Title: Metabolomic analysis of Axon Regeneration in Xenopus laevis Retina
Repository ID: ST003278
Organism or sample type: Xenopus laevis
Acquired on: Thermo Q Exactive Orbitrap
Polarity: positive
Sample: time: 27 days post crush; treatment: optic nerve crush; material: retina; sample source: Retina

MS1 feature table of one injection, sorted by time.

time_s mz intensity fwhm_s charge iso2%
50 228.2315 7.5e5 5 - -
50 280.2990 7.5e5 4 - -
50 141.1018 7.4e5 5 - -
50 543.2466 7.4e5 5 1 42
50 258.2782 7.3e5 4 - -
50 342.3354 7.2e5 4 - -
50 299.3050 7.0e5 4 - -
50 272.2938 7.0e5 4 - -
50 114.1277 6.9e5 4 - -
50 308.2420 6.8e5 4 - -
50 495.0886 6.7e5 4 - -
50 203.1748 6.7e5 4 - -
50 121.9742 6.7e5 4 - -
50 439.2205 6.7e5 5 - -
50 685.3901 6.7e5 5 1 -
50 90.9770 6.6e5 4 - -
50 268.2108 6.6e5 5 - -
50 405.0519 6.5e5 5 - -
50 214.2158 6.2e5 4 - -
50 719.3509 6.2e5 4 1 42
50 497.2341 6.2e5 5 - -
50 434.2652 6.0e5 4 - -
50 165.1382 6.0e5 5 - -
50 312.3613 6.0e5 4 - -
50 271.2735 6.0e5 4 - -
50 708.5085 5.9e5 4 - -
50 742.4479 5.9e5 5 1 -
50 391.1920 5.8e5 5 - -
50 400.3043 5.8e5 5 - -
50 100.1122 5.7e5 4 - -
50 444.3069 5.6e5 5 - -
50 148.0963 5.5e5 5 - -
50 155.1538 5.4e5 6 - -
50 242.2470 5.4e5 4 - -
50 122.0963 5.3e5 6 - -
50 380.3356 5.3e5 5 - -
50 499.2206 5.3e5 5 - -
50 116.1433 5.0e5 8 - -
50 164.0397 4.8e5 4 - -
50 376.2575 4.6e5 4 - -
50 465.2597 4.5e5 5 - -
50 425.2856 4.5e5 5 - -
50 71.0820 4.5e5 5 - -
50 250.1179 4.3e5 8 - -
50 140.0678 4.3e5 5 - -
50 104.9924 4.3e5 6 - -
50 172.9792 4.3e5 6 - -
50 289.1401 4.2e5 6 - -
50 350.3251 4.1e5 5 - -
50 479.0939 4.1e5 5 - -
50 786.4739 3.9e5 6 - -
50 541.2601 3.9e5 5 - -
50 355.2806 3.8e5 6 - -
50 328.3197 3.8e5 7 - -
50 240.9663 3.7e5 5 - -
50 326.2525 3.7e5 4 - -
50 763.3772 3.7e5 5 - -
50 166.0858 3.6e5 9 - -
50 303.1404 3.6e5 6 - -
50 183.1487 3.6e5 7 - -
50 294.2784 3.5e5 4 - -
50 210.1329 3.5e5 6 - -
50 389.2494 3.4e5 5 - -
50 108.0808 3.2e5 5 - -
50 680.4775 3.2e5 6 - -
50 340.3563 3.2e5 4 - -
50 511.0836 3.2e5 4 - -
50 317.0481 3.1e5 4 - -
50 226.9507 3.1e5 7 - -
50 703.3772 3.1e5 5 - -
50 341.2649 3.0e5 4 - -
50 752.5130 2.9e5 5 - -
50 525.2865 2.8e5 5 - -
50 773.4419 2.8e5 9 - -
50 206.1017 2.8e5 7 - -
50 336.3096 2.7e5 5 - -
50 376.3559 2.7e5 7 - -
50 252.1433 2.7e5 5 - -
50 206.0782 2.7e5 4 - -
50 339.1190 2.6e5 6 - -
50 280.1899 2.6e5 7 - -
50 729.4153 2.5e5 6 - -
50 372.2578 2.5e5 4 - -
50 158.9636 2.5e5 6 - -
50 156.0416 2.4e5 7 - -
50 310.2728 2.4e5 4 - -
50 455.1944 2.4e5 5 - -
50 69.0453 2.4e5 3 - -
50 334.2857 2.4e5 3 - -
50 276.2679 2.4e5 6 - -
50 407.0486 2.3e5 9 - -
50 408.3667 2.2e5 7 - -
50 165.0475 2.2e5 4 - -
50 493.3470 2.2e5 6 - -
50 796.5389 2.2e5 7 - -
50 293.0446 2.1e5 5 - -
51 483.1637 2.0e6 5 1 -
51 432.2778 1.8e6 6 1 -
51 393.2079 1.8e6 5 1 -
51 460.2675 1.7e6 6 1 -
